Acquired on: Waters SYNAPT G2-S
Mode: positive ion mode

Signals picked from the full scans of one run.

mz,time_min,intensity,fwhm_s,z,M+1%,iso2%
360.8852,19.91,8.9e2,115,-,-,-
367.8232,19.91,5.1e2,125,-,-,-
365.8215,19.91,4.4e2,64,-,-,-
257.8839,19.91,4.2e2,33,-,-,-
408.7813,19.91,3.9e2,44,-,-,-
664.1633,19.91,3.8e2,48,-,-,-
315.8785,19.91,3.2e2,48,-,-,-
325.8573,19.91,2.8e2,36,-,-,-
370.8237,19.91,2.5e2,31,-,-,-
270.9140,19.97,5.4e2,44,-,-,-
370.8421,19.97,4.6e2,76,-,-,-
304.8895,19.97,4.3e2,120,-,-,-
356.8045,19.97,3.6e2,84,-,-,-
257.1493,19.97,3.3e2,44,-,-,-
328.8815,19.97,3.2e2,51,-,-,-
311.8628,19.97,2.5e2,28,-,-,-
386.8410,20.05,5.1e2,76,-,-,-
399.7899,20.05,5.0e2,33,-,-,-
332.8456,20.05,4.2e2,52,-,-,-
308.8578,20.05,4.1e2,24,-,-,-
354.8679,20.05,4.0e2,116,-,-,-
427.7988,20.05,3.8e2,87,-,-,-
407.7830,20.05,3.7e2,107,-,-,-
414.7970,20.05,3.1e2,25,-,-,-
366.8215,20.05,3.1e2,67,-,-,-
355.8034,20.05,3.1e2,107,-,-,-
408.8502,20.05,2.9e2,25,-,-,-
301.8398,20.05,2.9e2,35,-,-,-
336.8505,20.05,2.4e2,36,-,-,-
309.8662,20.11,8.5e2,28,-,-,-
414.2706,20.11,6.0e2,64,-,-,-
329.8395,20.11,5.5e2,48,-,-,-
470.7878,20.11,4.6e2,40,-,-,-
302.8927,20.11,3.1e2,31,-,-,-
475.8096,20.11,3.0e2,20,-,-,-
323.8357,20.11,2.7e2,36,-,-,-
298.8777,20.11,2.5e2,28,-,-,-
273.8926,20.11,2.3e2,33,-,-,-
505.8089,20.11,2.3e2,28,-,-,-
365.1019,20.18,5.5e2,69,-,-,-
